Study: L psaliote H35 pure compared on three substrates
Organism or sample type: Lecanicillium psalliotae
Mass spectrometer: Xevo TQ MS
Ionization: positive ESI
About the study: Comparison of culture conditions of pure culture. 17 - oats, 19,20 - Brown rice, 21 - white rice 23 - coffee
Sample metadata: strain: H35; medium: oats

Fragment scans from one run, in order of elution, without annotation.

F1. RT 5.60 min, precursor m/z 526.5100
strong (>30%): 184.1705
medium (5-30%): 509.4697 508.4818 326.3054 185.1732
weak (<5%): 510.4707 400.3888 127.1123

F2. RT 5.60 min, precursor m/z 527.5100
strong (>30%): 184.1707
medium (5-30%): 509.4718 326.3056 185.1737
weak (<5%): 510.4729 508.4841 400.3894 327.3091 127.1127

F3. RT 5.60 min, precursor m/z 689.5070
strong (>30%): 375.1854 373.1885
medium (5-30%): 376.1880 374.1911 371.1739
weak (<5%): 391.1970 373.3511 372.1794 355.1740 353.1694 170.9958

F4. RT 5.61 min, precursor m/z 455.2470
strong (>30%): 375.1848 373.1867
medium (5-30%): 374.1891 372.1790 371.1730
weak (<5%): 439.2418 376.1843 367.1807 337.2749 325.1819 193.0840 187.0012 170.9958 133.1043

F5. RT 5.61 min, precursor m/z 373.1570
strong (>30%): 335.1667 333.1518
medium (5-30%): 336.1723 335.2521 334.1781 334.1635 334.1447 333.1992 333.1744 332.1435 331.1726 331.1328 293.1232 274.0602

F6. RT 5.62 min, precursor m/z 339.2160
strong (>30%): 283.2643
medium (5-30%): 321.2592 321.2426 320.2585 284.2668 283.1450 282.2171 280.2648 259.0714 214.1455 196.1348 102.0911
weak (<5%): 119.0870 95.0950

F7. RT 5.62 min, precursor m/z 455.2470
strong (>30%): 375.1828 373.1863
medium (5-30%): 374.1881 371.1728
weak (<5%): 437.2372 377.1747 376.1915 372.1853 372.1667 365.1727 335.1691 325.1939 181.1000 172.9930

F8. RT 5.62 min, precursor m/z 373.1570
strong (>30%): 335.1677 333.1498
medium (5-30%): 336.1692 334.1723 334.1542 333.2006 332.1460 331.1690 331.1341
weak (<5%): 332.1742 293.1182 283.1136 278.0992 275.0628

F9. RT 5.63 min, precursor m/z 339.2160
strong (>30%): 283.2639
medium (5-30%): 284.2675 102.0919
weak (<5%): 298.2760 285.2685 283.1458 84.0817

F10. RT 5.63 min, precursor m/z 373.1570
strong (>30%): 335.1674 333.1514
medium (5-30%): 336.1677 334.1560 332.1444 331.1544 331.1319
weak (<5%): 348.1729 334.1758 333.2038 330.1230 303.1086 293.1142 237.0526

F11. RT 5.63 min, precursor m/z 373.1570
strong (>30%): 335.1663 333.1541
medium (5-30%): 336.1724 334.1521 332.1656 332.1447 331.1366
weak (<5%): 371.0607 334.1725 333.2004 332.1283 331.1820 331.1615 223.0405

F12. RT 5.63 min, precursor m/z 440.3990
strong (>30%): 340.3215 283.2635
medium (5-30%): 341.3246 300.2901 284.2664
weak (<5%): 384.3468 342.3267 301.2936 184.1704 102.0917

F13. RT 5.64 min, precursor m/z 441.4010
strong (>30%): 341.3250 340.3217 283.2637
medium (5-30%): 300.2907 284.2670
weak (<5%): 385.3495 384.3479 342.3275 301.2937 102.0920

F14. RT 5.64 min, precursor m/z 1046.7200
strong (>30%): 735.3050 575.2515 573.2532
medium (5-30%): 737.3216 737.2889 736.3149 576.2537 574.2578 412.2093 411.2046 337.2738 263.2375 245.2250 121.1025

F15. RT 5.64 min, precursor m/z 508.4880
strong (>30%): 508.4825
weak (<5%): 492.4559 491.4376 490.4933 490.4754 337.3125 336.3326 184.1667 170.1510 157.1378 156.1382 67.0543

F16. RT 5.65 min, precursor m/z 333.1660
strong (>30%): 316.2362 316.1471 278.1706 261.2244 253.0518 251.0858 244.2188 243.2129 243.2005 240.2676 181.0223 170.9944 93.0703 79.0532

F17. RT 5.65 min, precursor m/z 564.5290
strong (>30%): 170.1536
medium (5-30%): 548.4719 547.4920 546.4902 514.3109 378.3329 331.1714 184.1683

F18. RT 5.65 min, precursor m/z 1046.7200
strong (>30%): 880.3406 575.2465 573.2511
medium (5-30%): 900.5286 673.0876 576.2531 574.2547 405.2683 337.2706 335.1604 236.8342 184.0726 184.0566 104.1042

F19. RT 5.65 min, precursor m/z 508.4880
strong (>30%): 508.4834
weak (<5%): 493.3044 491.4581 474.3975 467.2810 336.3244 326.3023 310.3073 184.1690 182.1574 170.1548 156.1380 125.0959 93.0727

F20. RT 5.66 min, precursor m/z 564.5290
strong (>30%): 170.1549
medium (5-30%): 549.3721 547.4850 524.2645 493.1656 452.4339 441.8004 331.1663 251.0707 213.1752 184.0742 171.1602 170.9935 161.0940

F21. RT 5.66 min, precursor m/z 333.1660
strong (>30%): 317.2478 293.0778 261.2184 243.2126 240.2598 210.9918 197.0097 185.0119 177.0177 170.9946 156.9792 147.1188 112.9879 109.1026

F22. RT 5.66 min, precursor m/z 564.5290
strong (>30%): 170.1520
medium (5-30%): 550.4971 548.4828 547.5082 546.5039 510.1242 444.2210 442.8146 336.1574 279.2001 278.2457 217.0715 199.1054 136.0599

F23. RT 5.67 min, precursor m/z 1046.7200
strong (>30%): 520.3337 184.0743
medium (5-30%): 892.2604 704.7343 566.1287 542.3439 521.3353 502.3220 496.2046 478.2908 403.1778 355.9983 188.1191 166.0599

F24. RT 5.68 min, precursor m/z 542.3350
strong (>30%): 483.2484
medium (5-30%): 540.5106 485.2543 484.2516 371.1870 359.2574 338.2833 337.2719 198.1859 146.9824
weak (<5%): 353.1777 345.1534 200.1643 199.1916

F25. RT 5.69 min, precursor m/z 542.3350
strong (>30%): 483.2485 198.1860
medium (5-30%): 540.5089 484.2513 372.1891 371.1852 359.2570 353.1824 337.2726 326.1884 200.1673 199.1947 199.1823 146.9836

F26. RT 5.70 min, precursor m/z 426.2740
strong (>30%): 387.1627 385.1739 332.2560 219.1242 218.1212
medium (5-30%): 409.3254 409.2641 388.1665 384.1864 338.2050 326.2692 303.2237 283.0985 135.1157

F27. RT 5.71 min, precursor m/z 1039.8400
strong (>30%): 878.4671 748.4335 721.4146 715.2083 696.1454 651.1987 605.1502 568.2642 512.9952 450.2655 416.2838 266.0632 265.0610 184.0685

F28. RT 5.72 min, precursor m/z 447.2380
strong (>30%): 321.2402
medium (5-30%): 415.2238 322.2433 148.9978
weak (<5%): 431.3152 429.3184 407.1437 369.1588 365.1333 324.2865 323.2406 322.6987 303.2283 233.2079

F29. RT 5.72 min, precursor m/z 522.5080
strong (>30%): 184.0732 170.1542
medium (5-30%): 505.4738 504.4886 336.3247 312.2886 185.0763 184.1693 171.1578

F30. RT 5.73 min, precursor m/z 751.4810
strong (>30%): 435.1480 373.1883 337.1674
medium (5-30%): 751.4810 605.2573 437.1444 375.1969 375.1797 374.1913 371.1700 339.1622 338.1667 335.1497 170.9932

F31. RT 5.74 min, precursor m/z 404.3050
strong (>30%): 390.1635 365.1982 365.1825 364.1447 362.1706 347.1272 333.1451 332.1469 331.1350 330.1241 319.1961 317.1845 282.1273 255.2255

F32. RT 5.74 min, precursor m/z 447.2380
strong (>30%): 433.2946 370.7279 369.1541 367.1378 365.1288 365.0838 360.0659 346.1581 337.2266 178.0095 148.9987
medium (5-30%): 333.2029 263.2370 169.2081

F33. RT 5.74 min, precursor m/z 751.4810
strong (>30%): 751.4726 435.1396 373.1838 339.1638 337.1670
medium (5-30%): 455.1588 453.1400 437.1300 401.2074 375.1811 374.1854 368.3489 338.1660 185.0115

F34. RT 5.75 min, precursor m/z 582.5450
strong (>30%): 566.5136 565.5078 564.5082 448.2534 345.1512 241.2350 200.1627 170.1497 86.0989
medium (5-30%): 545.1327 510.2039 466.2730 258.2468 190.9073

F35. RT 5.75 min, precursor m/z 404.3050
strong (>30%): 388.2857 365.1998 365.1494 365.1305 364.1273 362.1582 348.1412 347.1256 334.1555 332.1382 317.1145 237.1192 184.0754 177.1662

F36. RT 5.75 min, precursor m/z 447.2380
strong (>30%): 429.3104 407.1271 369.1597 353.3755 350.1487 346.1425 313.2654 295.1440 294.2076 292.9940 260.0524 169.0701 148.9994 132.9578

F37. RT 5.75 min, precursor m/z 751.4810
strong (>30%): 751.4784 435.1400 373.1862 369.3667 361.1449 338.1690 337.1621 205.0968
medium (5-30%): 459.2288 375.1684 372.1792 337.1849 335.1596 282.0547

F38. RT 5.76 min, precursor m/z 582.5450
strong (>30%): 564.5095 341.3190 340.3208 200.1610 199.1743 170.1530
medium (5-30%): 566.5225 412.2318 371.1695 346.1549 345.1459 329.1613 306.0196 125.0491

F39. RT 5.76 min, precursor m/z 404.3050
strong (>30%): 389.2490 388.2790 367.1472 365.1936 365.1284 364.1790 363.1179 332.1505 322.2170 321.2097 295.1277 284.2574 262.1844 122.0707

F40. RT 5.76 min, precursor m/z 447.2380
strong (>30%): 431.2892 413.2776 409.2061 409.1813 385.2676 382.3617 373.1901 369.1585 365.1371 248.0482 209.0165 184.0664 144.1361 142.1249

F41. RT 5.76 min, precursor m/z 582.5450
strong (>30%): 340.3190
medium (5-30%): 564.5054 554.2319 511.2093 366.3292 345.1577 341.3262 286.1181 283.2621 258.2639 199.1708 170.1538
weak (<5%): 510.2082 346.1538

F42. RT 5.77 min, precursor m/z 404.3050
strong (>30%): 388.2796 385.2543 366.2339 365.1411 364.1446 363.1747 344.2634 318.1298 315.2417 274.0693 223.1119 184.0794 171.1200 147.0887

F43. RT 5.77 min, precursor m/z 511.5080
strong (>30%): 511.5023
medium (5-30%): 184.1702
weak (<5%): 494.4769 493.4777 492.4859 310.3097 185.1737 127.1118

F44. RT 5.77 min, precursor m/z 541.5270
strong (>30%): 341.3243 340.3215 170.1550
medium (5-30%): 483.2487 283.2640
weak (<5%): 523.4867 522.4982 366.3364 354.3371 342.3268 284.2662 171.1581 123.1176 102.0915

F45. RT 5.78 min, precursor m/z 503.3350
strong (>30%): 503.3275
medium (5-30%): 444.2599 443.2545
weak (<5%): 488.4475 345.0839 336.3259 280.0099 261.2260 254.3121 166.0627 163.0180 124.9988 121.1044 86.1003

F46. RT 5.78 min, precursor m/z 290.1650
strong (>30%): 164.1069
medium (5-30%): 273.1798 272.2042 262.2168 247.2057 244.2022 206.0748 165.1050 151.1378 147.0778 133.0975 125.0945 109.1034 107.0869

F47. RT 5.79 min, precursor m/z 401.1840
strong (>30%): 383.2724 359.2378 359.1680 321.2382 320.1439 319.2139 319.1884 305.1671 303.2298 277.2018 271.1609 217.0941 120.9669 112.0474

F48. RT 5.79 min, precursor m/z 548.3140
strong (>30%): 520.3412 507.2017 184.0694 182.1534 180.1370 170.1537
medium (5-30%): 548.3094 545.2655 536.0707 532.4813 531.4869 515.8796 483.2818 95.0849

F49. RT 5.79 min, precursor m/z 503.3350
strong (>30%): 503.3285
medium (5-30%): 443.2569
weak (<5%): 444.2617 423.2989 417.0446 386.0401 343.7659 304.1581 229.1301 187.1235 163.0194 124.9995 119.0890 86.0973

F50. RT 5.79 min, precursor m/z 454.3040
strong (>30%): 454.3103 373.1852 307.2641 119.0857
medium (5-30%): 437.3031 413.2042 375.1859 354.3327 354.2251 314.3002 313.2681 308.2666 297.2820 123.1192

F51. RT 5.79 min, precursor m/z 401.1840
strong (>30%): 382.1884 361.1397 361.0962 360.1204 359.1302 335.0487 321.2533 319.2167 285.1121 261.1248 255.2329 184.0774 120.9628 109.1285

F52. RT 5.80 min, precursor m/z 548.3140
strong (>30%): 548.3220 309.1638 170.1550
medium (5-30%): 533.4688 520.3317 518.2000 508.1855 502.3242 349.2153 227.1263 182.1495 180.1451 111.0771 91.0528

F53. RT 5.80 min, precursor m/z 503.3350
strong (>30%): 503.3301
medium (5-30%): 443.2553
weak (<5%): 488.3943 464.1989 415.2123 400.9775 384.9999 347.1757 337.2750 320.2744 244.0693 200.0737 159.1187 111.0728

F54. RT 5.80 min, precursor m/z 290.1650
strong (>30%): 275.2038 271.2039 249.0533 247.2032 230.1325 228.1795 223.1271 192.1361 183.0849 176.1155 167.0536 160.0817 133.1004 117.0736

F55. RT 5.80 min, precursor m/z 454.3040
strong (>30%): 307.2621
medium (5-30%): 454.3047 438.3115 437.3076 437.2404 415.1593 395.2719 373.1943 373.1755 371.1741 337.2077 308.2592 119.0853 95.0869

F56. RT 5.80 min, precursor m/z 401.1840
strong (>30%): 384.2610 383.2808 383.2608 364.1352 361.1068 321.2355 319.2006 307.2688 303.2290 283.9323
medium (5-30%): 385.2766 341.2137 253.0582 146.0771

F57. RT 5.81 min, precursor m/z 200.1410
strong (>30%): 186.1246 175.0812 171.1062 162.1107 162.0192 162.0007 160.0808 158.9787 157.0992 144.0893 131.0886 123.1130 121.1069 112.9767

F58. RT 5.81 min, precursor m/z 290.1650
strong (>30%): 275.1999 274.2201 274.1777 273.1823 253.1905 249.1892 247.2062 246.2327 245.1921 201.1201 133.0993 125.0996 107.0926 81.0715

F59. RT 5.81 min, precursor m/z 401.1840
strong (>30%): 385.2582 364.1688 363.1560 363.1346 362.1285 361.1288 320.2099 319.2172 319.2018 283.2541 273.2630 245.1306 195.1205 120.9639

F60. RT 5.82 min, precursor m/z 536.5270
strong (>30%): 184.1703
medium (5-30%): 519.4866 340.3210 336.3250 185.1716 170.1545 156.1382
